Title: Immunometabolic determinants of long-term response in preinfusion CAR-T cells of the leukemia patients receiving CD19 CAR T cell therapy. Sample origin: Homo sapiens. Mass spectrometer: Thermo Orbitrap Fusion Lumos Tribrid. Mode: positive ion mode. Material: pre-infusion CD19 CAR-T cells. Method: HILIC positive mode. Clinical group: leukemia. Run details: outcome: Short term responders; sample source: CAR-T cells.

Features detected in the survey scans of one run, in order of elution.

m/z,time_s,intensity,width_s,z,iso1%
414.990,191,1.0e5,39,-,-
114.091,192,7.7e5,4,-,-
123.080,192,7.2e5,11,-,-
97.065,192,3.0e5,11,-,-
202.205,192,1.2e5,20,-,-
339.345,193,1.0e5,22,-,-
163.098,193,9.7e5,4,-,-
140.082,193,9.0e5,4,-,-
121.063,193,1.8e5,4,-,-
125.084,193,1.5e5,4,-,-
134.071,193,1.1e5,13,-,-
152.082,193,9.7e4,9,-,-
135.080,193,9.3e4,21,-,-
97.065,194,3.0e5,12,-,-
177.139,194,1.3e5,57,-,-
202.227,195,1.2e5,8,-,-
177.113,195,1.1e5,9,-,-
111.092,195,5.8e5,56,-,-
181.109,195,1.0e5,9,-,-
188.093,195,1.0e5,4,-,-
229.120,195,9.4e4,4,-,-
169.133,196,1.1e5,24,-,-
186.231,196,1.0e5,7,-,-
123.080,197,6.4e5,6,-,-
178.284,197,1.2e5,14,-,-
114.091,198,7.2e5,6,-,-
344.228,198,1.1e5,64,-,-
125.096,198,9.5e4,36,-,-
134.096,198,9.2e4,56,-,-
138.091,198,6.6e5,43,-,-
110.071,199,8.5e5,3,-,-
126.103,199,3.0e5,10,-,-
176.093,199,1.6e5,8,-,-
204.124,199,1.5e5,13,-,-
217.120,199,1.5e5,6,-,-
175.098,199,1.4e5,9,-,-
178.109,199,1.4e5,9,-,-
216.124,199,1.3e5,16,-,-
140.082,200,7.9e5,2,-,-
101.035,200,3.4e5,4,-,-
76.039,200,3.3e5,7,-,-
112.087,200,3.3e5,5,-,-
136.087,200,2.8e5,11,-,-
165.077,200,1.5e5,9,-,-
184.108,200,1.2e5,9,-,-
202.227,200,1.1e5,9,-,-
142.061,200,1.0e5,10,-,-
150.103,200,9.6e4,10,-,-
154.097,200,9.2e4,11,-,-
125.082,200,9.1e4,6,-,-
123.080,201,5.8e5,6,-,-
88.076,201,1.0e6,10,-,-
120.081,201,8.8e5,55,-,-
114.091,201,7.0e5,11,-,-
102.128,201,4.2e5,75,-,-
86.084,202,2.8e5,12,-,-
120.056,202,1.3e5,15,-,-
189.114,202,1.0e5,9,-,-
202.180,202,9.4e4,28,-,-
151.123,202,9.9e4,68,-,-
115.123,204,2.4e5,36,-,-
192.124,204,9.9e4,4,-,-
137.082,205,1.9e5,4,-,-
148.087,205,1.2e5,4,-,-
100.063,205,1.0e5,6,-,-
423.271,205,9.4e4,10,-,-
186.212,206,1.2e5,62,-,-
88.076,206,9.7e5,11,-,-
123.080,206,5.8e5,66,-,-
116.090,207,1.1e5,76,-,-
99.055,208,9.6e5,3,-,-
98.079,208,1.2e5,28,-,-
106.065,210,1.2e5,48,-,-
472.411,210,9.2e4,60,-,-
186.231,210,9.2e4,15,-,-
277.060,211,1.1e5,31,-,-
202.227,211,9.1e4,10,-,-
139.075,211,1.3e5,43,-,-
482.405,211,1.0e5,89,-,-
251.055,212,1.3e5,14,-,-
156.113,213,6.3e5,82,-,-
88.050,213,4.5e5,24,-,-
127.098,213,9.6e4,23,-,-
85.040,213,9.4e4,4,-,-
113.107,214,5.0e5,6,-,-
99.075,214,1.1e5,4,-,-
269.046,214,9.1e4,6,-,-
124.052,215,5.4e5,27,-,-
286.073,215,3.3e5,52,-,-
281.077,215,1.5e5,24,-,-
202.227,215,1.1e5,13,-,-
179.035,215,1.4e5,17,-,-
100.076,216,1.0e6,39,-,-
90.055,216,1.1e5,79,-,-
105.070,216,9.1e4,86,-,-
83.060,220,9.8e5,8,-,-
232.998,220,1.9e5,53,-,-
178.285,220,1.2e5,9,-,-
684.203,221,1.1e5,96,1,55
101.071,224,9.8e5,18,-,-
368.316,225,9.3e4,39,-,-
97.065,225,2.5e5,70,-,-
186.231,225,9.0e4,11,-,-
124.087,226,8.2e5,2,-,-
113.107,226,5.5e5,14,-,-
123.100,226,4.0e5,38,-,-
101.071,228,9.7e5,4,-,-
110.071,228,1.8e5,3,-,-
202.205,228,1.1e5,37,-,-
186.231,232,9.7e4,8,-,-
114.091,232,3.6e5,34,-,-
178.283,233,9.0e4,8,-,-
101.071,235,8.4e5,15,-,-
766.574,235,2.4e5,11,-,-
160.133,235,2.0e5,17,-,-
721.506,235,1.9e5,68,-,-
403.426,235,1.1e5,6,-,-
139.988,236,6.7e5,9,-,-
792.590,236,1.5e5,15,1,46
410.374,236,1.4e5,71,-,-
162.009,236,1.1e5,58,-,-
202.227,238,1.1e5,23,-,-
795.609,239,1.4e5,11,-,-
155.974,239,1.1e5,65,-,-
113.107,239,5.5e5,4,1,9
794.605,241,2.7e5,14,-,-
767.578,241,1.4e5,10,-,-
796.620,241,1.2e5,16,1,63
114.102,241,2.4e5,94,-,-
178.284,242,3.4e5,2,-,-
113.107,243,5.8e5,3,-,-
768.590,244,2.9e5,13,-,-
124.087,245,9.4e5,2,-,-
85.076,245,3.5e5,4,-,-
116.143,245,1.1e5,15,-,-
83.060,246,8.1e5,5,-,-
113.107,246,5.5e5,8,-,-
769.593,246,1.4e5,13,-,-
770.604,248,1.3e5,15,-,-
780.553,249,2.3e5,13,1,67
202.227,249,1.3e5,7,-,-
214.988,250,6.3e5,53,-,-
178.285,250,3.4e5,4,-,-
208.991,250,1.8e5,37,-,-
158.972,250,1.6e5,61,-,-
205.004,250,1.3e5,55,-,-
433.255,250,9.4e4,8,-,-
537.879,250,9.1e4,54,-,-
83.060,251,7.0e5,5,-,-
101.071,251,5.8e5,4,1,9
377.228,251,9.7e4,94,-,-
162.969,252,1.0e5,32,-,-
124.087,253,6.3e5,3,-,-
85.076,253,3.2e5,4,-,-
138.049,254,4.8e5,14,-,-
178.286,254,3.7e5,3,-,-
202.000,254,1.4e5,26,-,-
754.537,254,1.3e5,12,-,-
775.603,254,1.2e5,13,-,-
744.590,255,2.0e5,14,1,42
139.988,255,7.3e5,12,-,-
772.585,255,2.9e5,11,1,42
206.992,255,2.9e5,37,-,-
746.606,255,2.7e5,10,1,40
435.271,255,1.1e5,21,-,-
269.138,255,9.2e4,8,-,-
115.086,256,5.4e5,22,-,-
184.073,256,1.7e5,18,-,-
163.968,256,6.3e5,41,-,-
774.599,256,2.0e5,10,-,-
211.011,256,1.1e5,105,-,-
756.553,257,4.0e5,9,1,50
84.509,257,1.6e5,8,-,-
170.165,257,2.6e5,17,-,-
748.527,257,2.3e5,7,-,-
752.557,257,1.5e5,11,1,51
719.577,258,1.1e5,11,-,-
113.107,259,6.7e5,8,-,-
178.285,259,5.0e5,4,-,-
186.993,259,2.2e5,83,-,-
197.001,259,9.5e4,54,-,-
762.591,259,9.1e5,12,1,18
196.004,259,2.3e5,47,-,-
228.020,260,1.0e6,64,-,-
204.995,260,5.2e5,37,-,-
746.569,260,4.3e5,10,1,44
165.965,260,3.6e5,37,-,-
750.542,260,3.1e5,10,1,46
718.574,260,2.3e5,12,-,-
722.510,260,1.3e5,51,-,-
749.531,260,1.3e5,9,-,-
100.076,260,6.2e5,10,-,-
724.528,260,4.5e5,7,1,51
131.162,260,4.1e5,49,-,-
154.977,260,3.4e5,67,-,-
730.538,260,3.3e5,10,1,43
199.999,260,3.2e5,54,-,-
167.964,260,2.4e5,35,-,-
229.020,260,1.2e5,28,-,-
139.988,261,8.1e5,22,-,-
181.979,261,9.3e4,23,-,-
83.060,261,7.6e5,10,-,-
113.107,261,6.1e5,3,-,-
735.569,262,1.4e5,9,-,-
790.537,262,1.6e5,5,-,-
178.283,263,4.0e5,2,-,-
141.983,264,3.1e5,120,-,-
704.522,264,2.2e5,8,1,39
87.044,264,1.7e5,19,-,-
113.107,265,6.6e5,3,-,-
178.986,265,3.3e5,33,-,-
792.552,265,1.2e5,9,-,-
156.991,265,9.2e4,84,-,-
706.538,265,7.7e5,7,1,47
766.537,265,2.4e5,7,1,50
794.567,265,9.2e4,9,-,-
768.552,266,2.6e5,6,1,49
372.979,266,9.3e4,24,-,-
83.060,266,8.0e5,3,-,-
167.986,266,3.1e5,187,-,-
740.522,267,1.1e5,6,-,-
196.995,267,9.3e4,89,-,-
214.253,267,6.0e5,13,-,-
678.507,267,1.7e5,4,1,54
202.225,267,1.6e5,11,-,-
764.521,267,1.1e5,6,-,-
404.429,267,1.0e5,3,-,-
256.300,268,5.1e5,10,1,17
142.159,268,4.9e5,17,-,-
81.045,268,3.7e5,51,-,-
744.552,269,2.3e5,6,1,35
274.274,269,1.6e5,16,-,-
215.256,269,9.2e4,25,-,-
113.107,269,6.9e5,2,-,-
180.982,269,1.1e5,22,-,-
114.066,270,3.9e5,24,-,-
200.201,270,3.0e5,22,-,-
742.537,270,1.5e5,5,1,35
223.926,270,1.1e5,48,-,-
204.223,271,1.2e5,15,-,-
403.426,272,3.4e5,8,-,-
200.237,272,3.2e5,12,1,16
184.206,272,1.5e5,16,-,-
224.176,273,1.5e5,29,-,-
388.254,273,1.1e5,20,-,-
83.060,273,7.2e5,9,-,-
118.086,274,6.5e5,3,-,-
230.248,274,1.4e5,11,-,-
690.470,274,1.1e5,4,-,-
178.286,274,1.1e5,5,-,-
678.470,275,2.7e5,4,1,30
157.170,275,1.7e5,10,-,-
676.455,275,1.3e5,4,1,66
156.149,275,1.2e5,6,-,-
202.228,275,1.0e5,4,-,-
131.162,276,8.7e5,10,-,-
138.049,276,5.3e5,7,-,-
664.455,276,1.6e5,3,1,46
153.139,276,9.0e4,40,-,-
115.086,276,4.6e5,5,-,-
261.003,276,1.1e5,10,-,-
277.191,277,2.6e5,11,1,23
636.423,277,3.8e5,3,1,37
306.005,278,2.5e5,11,-,-
83.060,279,7.0e5,9,-,-
138.043,279,2.4e5,12,-,-
622.407,279,1.8e5,5,1,37
268.104,280,6.5e5,27,-,-
218.211,281,5.0e5,22,1,15
147.113,281,4.7e5,21,-,-
159.028,281,4.2e5,11,-,-
195.099,281,4.2e5,11,-,-
189.123,281,1.7e5,41,-,-
246.987,281,9.9e4,11,-,-
594.377,281,3.8e5,4,1,35
608.391,281,1.3e5,5,-,-
706.590,281,1.2e5,5,-,-
426.358,281,9.2e4,3,-,-
729.590,282,9.3e4,4,-,-
400.342,282,3.6e5,3,1,22
701.559,283,7.1e5,3,1,41
580.361,283,3.2e5,4,1,46
184.073,283,2.4e5,6,-,-
689.559,283,2.2e5,3,1,43
638.439,283,1.1e5,3,-,-
78.175,283,1.0e5,4,-,-
725.556,283,9.3e4,6,1,55
675.543,284,6.2e5,4,1,42
74.098,285,1.7e5,6,-,-
196.181,285,1.5e5,13,-,-
115.123,286,3.3e5,7,-,-
179.035,286,1.8e5,18,-,-
87.092,287,4.0e5,22,-,-
142.134,287,6.8e5,5,1,7
101.071,288,4.4e5,25,-,-
438.298,288,1.2e5,5,-,-
480.345,288,1.2e5,4,-,-
83.060,288,6.3e5,4,1,5
115.087,288,5.2e5,10,-,-
115.123,288,3.7e5,3,-,-
88.112,290,1.8e5,4,-,-
162.009,290,9.1e4,13,-,-
122.096,291,7.8e5,12,-,-
111.092,291,5.3e5,6,-,-
546.354,291,1.2e5,3,-,-
522.355,292,6.7e5,3,1,28
131.118,292,6.3e5,6,-,-
146.154,292,3.4e5,22,-,-
216.028,292,2.1e5,33,-,-
466.329,292,1.6e5,4,1,27
510.355,292,1.3e5,4,-,-
302.175,292,1.1e5,5,-,-
115.123,293,3.7e5,7,1,8
520.339,293,2.3e5,4,1,30
178.284,293,2.1e5,2,-,-
367.094,293,1.6e5,33,-,-
74.099,293,1.3e5,7,-,-
518.321,293,1.1e5,3,1,33
210.100,293,1.0e5,14,-,-
115.086,294,5.3e5,5,-,-
422.196,294,2.6e5,30,-,-
152.047,294,2.3e5,28,-,-
502.293,294,1.5e5,4,1,32
666.434,294,3.3e5,7,-,-
482.360,294,2.1e5,3,-,-
651.534,294,1.7e5,7,1,47
438.298,294,1.6e5,3,-,-
653.550,294,1.5e5,4,1,42
649.519,294,9.5e4,3,-,-
111.092,295,5.9e5,12,1,8
125.107,295,3.9e5,2,-,-
178.123,295,1.8e5,25,-,-
247.108,295,1.2e5,6,-,-
131.118,296,7.0e5,4,-,-
599.504,296,1.7e5,5,1,40
401.207,296,1.0e5,4,1,33
352.215,296,9.1e4,30,-,-
83.060,296,6.2e5,7,-,-
603.534,296,2.1e5,6,1,46
175.001,296,1.4e5,38,-,-
125.107,297,4.4e5,2,-,-
482.324,297,2.2e5,4,1,24
182.165,297,2.1e5,8,-,-
601.519,297,1.8e5,5,-,-
157.134,297,1.4e5,21,-,-
788.543,297,1.2e5,7,1,52
210.160,298,2.1e5,12,-,-
790.557,298,1.1e5,5,1,42
694.465,298,1.1e5,4,-,-
83.060,299,6.1e5,2,-,-
125.107,299,4.4e5,3,-,-
184.003,299,2.1e5,24,-,-
395.196,299,1.8e5,21,-,-
236.176,299,1.1e5,10,-,-
480.308,299,9.9e4,4,-,-
102.091,299,1.1e5,19,-,-
454.293,300,1.5e5,4,-,-
666.434,301,4.1e5,4,1,38
132.102,301,2.1e5,88,-,-
267.207,301,1.4e5,17,-,-
176.139,301,9.4e4,22,-,-
115.087,301,6.4e5,7,-,-
101.107,301,3.8e5,11,-,-
128.118,302,6.6e5,2,1,9
324.184,302,1.9e5,28,-,-
196.144,302,1.7e5,11,-,-
113.046,302,1.2e5,12,-,-
131.081,302,9.9e4,21,-,-
99.092,303,2.6e5,5,-,-
201.976,303,2.0e5,13,-,-
262.191,303,1.6e5,15,-,-
122.096,303,8.1e5,19,-,-
83.060,303,7.1e5,22,-,-
392.246,303,3.4e5,40,-,-
310.168,303,1.5e5,16,-,-
177.139,303,1.3e5,23,-,-
200.968,303,1.1e5,13,-,-
137.065,304,2.2e5,50,-,-
223.083,304,1.0e5,17,-,-
288.088,304,9.6e4,10,-,-
144.113,304,7.9e5,4,-,-
330.098,304,9.7e4,12,-,-
131.118,305,8.2e5,10,-,-
125.107,305,4.8e5,12,1,10
200.023,305,2.3e5,17,-,-
137.107,305,1.4e5,10,-,-
652.418,305,1.1e5,4,-,-
359.125,305,3.6e5,11,-,-
165.051,305,2.4e5,30,-,-
435.179,305,1.8e5,28,-,-
175.985,305,1.7e5,22,-,-
202.994,305,1.3e5,25,-,-
169.133,305,9.5e4,27,-,-
182.032,305,9.0e4,18,-,-
139.988,306,8.4e5,29,1,5
122.081,306,4.9e5,10,-,-
158.012,306,4.6e5,26,-,-
98.071,306,2.8e5,2,-,-
503.908,306,2.3e5,2,-,-
581.886,306,1.8e5,4,-,-
